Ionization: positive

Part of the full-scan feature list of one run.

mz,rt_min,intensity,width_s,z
736.721,17.63,1.8e1,6,-
878.733,17.63,1.5e1,7,-
215.126,17.63,1.5e1,4,-
663.467,17.63,1.3e1,5,-
406.333,17.64,1.5e1,10,-
615.583,17.65,3.1e1,3,-
702.875,17.65,2.5e1,6,-
533.492,17.65,2.3e1,4,-
877.725,17.65,1.5e1,5,-
549.506,17.66,2.4e1,4,-
938.757,17.66,1.3e1,3,-
621.601,17.66,3.6e1,5,-
704.673,17.66,3.2e1,3,-
589.549,17.66,2.9e1,4,-
708.691,17.66,2.8e1,8,-
571.490,17.66,2.3e1,7,-
102.095,17.66,1.2e1,5,-
710.666,17.67,2.4e1,4,-
627.578,17.67,2.4e1,5,-
609.465,17.68,3.0e1,7,-
683.643,17.68,2.6e1,4,-
656.599,17.68,2.3e1,5,-
825.712,17.68,2.3e1,8,-
711.671,17.68,1.9e1,3,-
611.510,17.68,1.5e1,5,-
514.520,17.68,1.0e1,5,-
744.697,17.69,1.9e1,4,-
586.518,17.69,1.9e1,3,-
570.452,17.69,1.0e1,4,-
229.145,17.69,1.0e1,4,-
540.549,17.70,3.4e1,6,-
630.597,17.70,3.4e1,7,-
524.518,17.70,2.8e1,8,-
547.503,17.70,2.2e1,4,-
545.483,17.70,1.8e1,5,-
494.474,17.70,1.6e1,3,-
669.605,17.71,3.0e1,9,-
679.660,17.71,2.7e1,3,-
575.522,17.71,2.7e1,7,-
528.549,17.71,1.8e1,7,-
520.480,17.71,1.7e1,3,-
503.426,17.71,1.3e1,6,-
522.509,17.72,2.8e1,7,-
652.669,17.72,2.7e1,4,-
519.461,17.72,2.3e1,5,-
600.536,17.72,2.1e1,4,-
681.617,17.72,2.1e1,7,-
697.653,17.72,2.1e1,5,-
496.500,17.72,2.1e1,5,-
766.757,17.72,1.8e1,3,-
498.509,17.72,1.4e1,8,-
259.155,17.72,1.2e1,5,-
451.401,17.72,8.1e0,4,-
654.625,17.72,3.1e1,4,-
670.633,17.72,2.8e1,6,-
726.680,17.72,1.7e1,4,-
102.127,17.72,1.7e1,7,-
491.435,17.72,1.1e1,4,-
562.535,17.73,3.0e1,5,-
362.937,17.73,3.0e1,3,-
700.665,17.73,2.9e1,6,-
129.989,17.73,2.7e1,5,-
617.568,17.74,3.6e1,4,-
561.513,17.74,3.0e1,5,-
577.558,17.74,2.9e1,8,-
746.694,17.74,2.6e1,5,-
555.581,17.74,1.2e1,4,-
631.590,17.75,3.5e1,4,-
657.613,17.75,2.8e1,5,-
549.512,17.75,2.6e1,5,-
645.602,17.76,3.5e1,7,-
145.982,17.76,3.4e1,5,-
551.524,17.76,3.4e1,8,-
535.508,17.76,2.2e1,5,-
250.186,17.76,1.1e1,5,-
273.171,17.77,3.3e1,5,-
615.559,17.77,3.2e1,3,-
563.536,17.77,3.1e1,5,-
584.615,17.77,2.2e1,3,-
501.406,17.77,8.1e0,5,-
774.670,17.77,6.5e0,3,-
536.524,17.77,3.7e1,9,-
538.543,17.77,3.3e1,4,-
601.529,17.77,3.2e1,3,-
628.590,17.77,2.8e1,4,-
612.541,17.77,2.0e1,3,-
217.107,17.78,2.6e1,8,-
585.525,17.78,2.4e1,4,-
527.860,17.79,2.9e1,3,-
482.835,17.80,2.7e1,3,-
640.673,17.80,1.9e1,5,-
416.817,17.81,3.1e1,3,-
178.996,17.83,2.4e1,4,-
158.007,17.85,2.4e1,10,-
163.996,17.85,2.2e1,4,-
341.816,17.87,3.8e1,3,-
342.820,17.87,2.3e1,4,-
139.471,17.87,2.2e1,4,-
214.895,17.87,2.1e1,5,-
212.878,17.87,1.7e1,3,-
654.606,17.87,9.1e0,4,-
217.869,17.88,1.8e1,4,-
280.919,17.88,1.5e1,5,-
412.758,17.88,1.4e1,4,-
108.027,17.88,6.1e0,6,-
133.931,17.88,3.7e1,2,-
174.952,17.89,2.6e1,4,-
109.971,17.89,1.2e1,4,-
149.997,17.91,1.3e1,3,-
153.006,17.91,1.2e1,4,-
115.971,17.92,3.5e1,8,-
109.026,17.92,1.4e1,5,-
127.460,17.92,9.1e0,2,-
262.861,17.94,3.0e1,3,-
148.475,17.94,1.1e1,4,-
525.706,17.94,1.1e1,3,-
256.895,17.95,2.9e1,5,-
223.994,17.95,1.6e1,5,-
153.990,17.95,1.4e1,5,-
122.967,17.95,1.0e1,3,-
131.975,17.96,1.8e1,8,-
146.981,17.96,1.7e1,4,-
334.787,17.96,1.1e1,3,-
289.884,17.96,1.1e1,6,-
105.965,17.96,8.8e0,4,-
512.837,17.97,3.7e1,3,-
260.878,17.97,3.4e1,8,-
201.004,17.97,1.8e1,5,-
102.016,17.97,8.4e0,6,-
371.821,17.97,8.1e0,3,-
138.965,17.97,7.6e0,5,-
183.993,17.98,2.3e1,6,-
131.934,17.98,1.7e1,6,-
129.955,17.98,1.2e1,5,-
282.904,17.98,1.1e1,7,-
321.901,17.98,1.1e1,6,-
642.652,17.98,7.1e0,4,-
151.953,17.99,1.3e1,4,-
247.949,17.99,1.1e1,4,-
102.513,17.99,6.1e0,6,-
596.679,17.99,5.1e0,5,-
509.730,18.01,2.4e1,4,-
361.806,18.01,1.7e1,2,-
185.922,18.01,1.3e1,4,-
626.629,18.01,8.1e0,4,-
640.634,18.01,7.1e0,5,-
244.872,18.02,2.4e1,4,-
127.456,18.02,1.4e1,10,-
136.462,18.02,1.3e1,10,-
273.905,18.03,9.6e0,3,-
178.991,18.03,8.6e0,5,-
165.983,18.03,8.1e0,5,-
169.979,18.04,3.5e1,5,-
288.900,18.04,2.1e1,5,-
152.998,18.04,1.2e1,5,-
264.878,18.04,1.2e1,4,-
113.024,18.04,7.1e0,4,-
115.967,18.05,3.3e1,3,-
285.899,18.05,2.1e1,4,-
392.797,18.05,6.1e0,3,-
216.876,18.05,5.1e0,4,-
257.902,18.05,1.3e1,5,-
217.858,18.06,1.5e1,4,-
206.433,18.06,1.3e1,3,-
513.811,18.06,5.8e0,4,-
176.976,18.07,1.5e1,6,-
131.937,18.07,1.1e1,3,-
148.470,18.08,7.1e0,4,-
411.762,18.08,7.1e0,3,-
318.799,18.09,3.0e1,9,-
380.802,18.09,6.1e0,4,-
140.958,18.10,1.7e1,5,-
185.919,18.10,9.1e0,5,-
449.758,18.10,8.1e0,6,-
415.753,18.10,7.1e0,8,-
464.720,18.10,7.1e0,4,-
113.016,18.10,7.1e0,7,-
153.955,18.10,8.1e0,7,-
152.991,18.10,6.6e0,4,-
244.873,18.11,2.9e1,8,-
155.997,18.11,1.4e1,4,-
581.652,18.11,9.1e0,3,-
143.963,18.12,3.7e1,3,-
480.722,18.12,1.9e1,8,-
187.961,18.12,1.2e1,6,-
242.891,18.12,1.2e1,3,-
193.935,18.12,7.1e0,4,-
375.806,18.12,6.1e0,4,-
103.956,18.12,5.1e0,4,-
125.967,18.13,1.2e1,9,-
151.949,18.14,6.6e0,3,-
206.440,18.14,3.0e0,4,-
247.874,18.16,1.8e1,7,-
217.862,18.16,1.5e1,4,-
165.989,18.16,7.1e0,4,-
110.963,18.16,4.1e0,4,-
124.961,18.16,7.1e0,3,-
223.996,18.16,5.1e0,6,-
112.521,18.16,5.1e0,4,-
361.799,18.17,1.1e1,6,-
